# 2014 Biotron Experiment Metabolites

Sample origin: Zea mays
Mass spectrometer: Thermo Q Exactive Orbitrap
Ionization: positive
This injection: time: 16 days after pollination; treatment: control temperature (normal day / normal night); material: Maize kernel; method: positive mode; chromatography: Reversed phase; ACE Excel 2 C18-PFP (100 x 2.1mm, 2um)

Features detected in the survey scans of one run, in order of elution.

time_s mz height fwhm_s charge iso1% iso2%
6 135.067 9.8e4 3 - - -
6 165.076 9.4e4 2 - - -
6 122.047 7.8e4 6 - - -
6 73.040 7.1e4 5 - - -
6 104.046 6.6e4 4 - - -
6 121.040 5.8e4 21 - - -
6 121.972 5.7e4 5 - - -
6 85.077 5.6e4 15 - - -
6 123.092 5.6e4 13 - - -
6 84.045 3.7e5 25 - - -
6 126.056 3.5e5 22 - - -
6 124.040 2.7e5 5 - - -
6 86.097 1.4e5 10 - - -
6 171.006 1.0e5 8 - - -
6 116.046 9.1e4 2 - - -
6 260.925 9.0e4 4 - - -
6 152.071 7.9e4 15 - - -
6 204.087 7.3e4 7 - - -
6 125.035 6.6e4 19 - - -
6 210.933 5.6e4 5 - - -
6 94.066 3.5e5 21 - - -
6 137.071 1.1e5 27 - - -
6 76.077 8.4e4 4 - - -
6 149.030 8.2e4 10 - - -
6 156.102 7.9e4 13 - - -
6 158.490 7.2e4 4 - - -
6 167.070 5.1e4 33 - - -
6 190.004 1.8e5 19 - - -
6 142.087 1.2e5 25 - - -
6 135.056 1.2e5 32 - - -
6 117.066 1.1e5 20 - - -
6 143.034 1.1e5 36 - - -
6 95.019 5.0e4 5 - - -
6 123.041 5.0e4 4 - - -
7 193.974 2.6e5 6 - - -
7 161.050 7.0e4 11 - - -
7 117.103 6.9e4 19 - - -
7 115.087 6.0e4 3 - - -
7 93.022 1.5e5 7 - - -
7 255.944 1.3e5 10 - - -
7 108.081 8.5e4 18 - - -
7 130.123 7.2e4 15 - - -
7 140.107 6.9e4 20 - - -
7 153.066 4.9e4 18 - - -
8 163.045 2.6e5 15 - - -
8 97.066 2.1e5 20 - - -
8 181.009 1.4e5 13 - - -
8 121.065 1.0e5 16 - - -
8 209.004 9.1e4 11 - - -
8 136.040 7.5e4 27 - - -
8 251.929 5.5e4 20 - - -
9 185.024 5.8e5 13 - - -
9 90.977 4.9e5 32 - - -
9 76.040 1.9e5 38 - - -
9 119.061 1.7e5 30 - - -
9 113.096 1.7e5 25 - - -
9 120.045 1.1e5 9 - - -
9 109.040 6.8e4 21 - - -
9 91.543 6.8e4 8 - - -
9 128.071 3.3e5 36 - - -
9 82.538 2.2e5 11 - - -
9 226.952 2.0e5 32 - - -
9 288.921 1.0e5 30 - - -
9 142.050 9.1e4 33 - - -
9 177.134 7.4e4 30 - - -
9 105.045 6.9e4 17 - - -
9 233.966 6.2e4 17 - - -
9 106.540 5.6e4 15 - - -
9 173.080 4.9e4 30 - - -
10 152.947 3.5e5 32 - - -
10 165.042 1.2e5 15 - - -
10 126.990 1.1e5 36 - - -
11 99.045 4.3e5 36 - - -
11 92.523 2.1e5 32 - - -
11 81.071 7.3e4 25 - - -
11 113.529 6.5e4 22 - - -
11 140.034 4.9e4 31 - - -
12 87.045 3.9e5 31 - - -
12 90.056 3.5e5 27 - - -
12 85.066 1.7e5 24 - - -
12 101.528 1.0e5 34 - - -
12 177.958 9.0e4 32 - - -
12 119.002 6.1e4 26 - - -
13 85.029 4.5e5 29 - - -
13 111.081 2.8e5 26 - - -
13 125.097 2.6e5 33 - - -
13 158.003 2.6e5 34 - - -
13 141.091 2.4e5 33 - - -
13 99.081 2.0e5 21 - - -
13 130.008 1.5e5 33 - - -
13 145.086 6.2e4 27 - - -
13 135.081 5.3e4 32 - - -
13 176.972 6.4e5 35 - - -
13 114.056 4.9e5 35 - - -
13 127.076 3.3e5 33 - - -
13 100.034 2.6e5 31 - - -
13 220.935 2.2e5 31 - - -
13 127.112 1.9e5 29 - - -
13 118.051 1.6e5 33 - - -
13 109.102 1.2e5 32 - - -
13 142.948 8.7e4 31 - - -
13 153.055 7.8e4 32 - - -
13 141.127 5.9e4 31 - - -
13 151.074 5.6e4 31 - - -
13 211.984 5.2e4 29 - - -
13 135.102 5.1e4 32 - - -
14 119.082 6.5e5 21 1 5 -
14 108.537 3.8e5 17 - - -
14 204.967 1.7e5 36 - - -
14 94.006 1.4e5 24 - - -
14 157.086 1.4e5 33 - - -
14 141.055 1.4e5 33 - - -
14 109.029 1.2e5 35 - - -
14 123.081 7.1e4 34 - - -
14 109.065 6.8e4 32 - - -
14 279.924 6.7e4 31 - - -
14 128.034 5.9e4 30 - - -
14 83.086 5.5e4 26 - - -
14 181.057 5.5e4 18 - - -
14 96.003 5.1e4 27 - - -
14 169.123 4.8e4 32 - - -
15 143.107 3.7e5 29 1 9 -
15 88.040 1.9e5 33 - - -
15 125.060 1.8e5 37 - - -
15 143.071 1.7e5 36 - - -
15 195.969 1.4e5 31 - - -
15 104.524 1.1e5 30 - - -
15 203.034 1.1e5 21 - - -
15 139.112 1.0e5 33 - - -
15 91.025 8.9e4 32 - - -
15 282.905 7.2e4 27 - - -
15 95.086 6.8e4 28 - - -
15 176.014 6.5e4 30 - - -
15 162.957 6.4e4 29 - - -
15 214.917 5.3e4 27 - - -
15 114.092 3.1e5 37 - - -
15 139.076 1.6e5 34 - - -
15 199.997 1.1e5 30 - - -
16 156.042 3.1e5 30 - - -
16 148.019 1.5e5 31 - - -
16 202.996 8.2e4 30 - - -
16 171.139 8.0e4 32 - - -
17 177.980 3.3e5 29 - - -
17 104.035 2.6e5 34 - - -
17 157.122 1.5e5 35 - - -
17 217.960 8.5e4 28 - - -
17 138.035 6.3e4 27 - - -
17 223.963 6.3e4 29 - - -
17 236.907 5.5e4 29 - - -
17 153.127 5.5e4 32 - - -
18 97.029 5.9e5 30 - - -
18 145.050 1.6e5 34 - - -
18 130.050 1.3e5 32 - - -
18 155.107 1.0e5 35 - - -
18 153.091 9.4e4 36 - - -
18 120.077 7.1e4 29 - - -
18 115.058 6.0e4 32 - - -
18 155.998 5.0e4 26 - - -
19 157.993 3.4e5 30 - - -
19 132.004 1.9e5 33 - - -
19 116.034 4.9e4 30 - - -
19 148.039 6.6e4 30 - - -
19 131.046 5.8e4 33 - - -
19 170.488 5.8e4 29 - - -
20 171.102 7.0e4 32 - - -
21 139.039 8.9e4 34 - - -
22 82.027 3.0e5 31 - - -
22 157.974 1.9e5 30 - - -
22 170.958 1.9e5 30 - - -
22 140.030 1.5e5 26 - - -
22 168.025 1.2e5 28 - - -
22 143.978 7.4e4 24 - - -
22 159.989 7.4e4 28 - - -
22 142.967 5.3e4 27 - - -
22 95.050 4.9e4 31 - - -
22 117.055 2.9e5 36 - - -
22 124.040 1.6e5 16 - - -
22 232.928 1.0e5 26 - - -
22 142.026 9.8e4 26 - - -
22 149.941 5.1e4 26 - - -
23 159.065 5.9e4 32 - - -
24 125.024 9.7e4 32 - - -
25 163.060 9.4e4 36 - - -
26 141.978 3.8e5 33 - - -
26 81.016 9.1e4 28 - - -
26 126.028 5.3e4 24 - - -
27 124.039 1.4e5 5 - - -
27 93.016 1.3e5 28 - - -
28 141.072 1.3e5 29 - - -
28 125.035 5.3e4 11 - - -
28 116.053 5.8e4 34 - - -
30 90.020 9.6e4 25 - - -
31 122.020 6.9e5 30 - - -
32 113.024 3.1e5 32 - - -
32 79.520 1.8e5 26 - - -
32 140.982 1.5e5 32 - - -
32 170.973 7.0e4 26 - - -
32 212.946 5.1e4 23 - - -
32 76.516 5.1e4 22 - - -
32 194.944 1.4e5 17 - - -
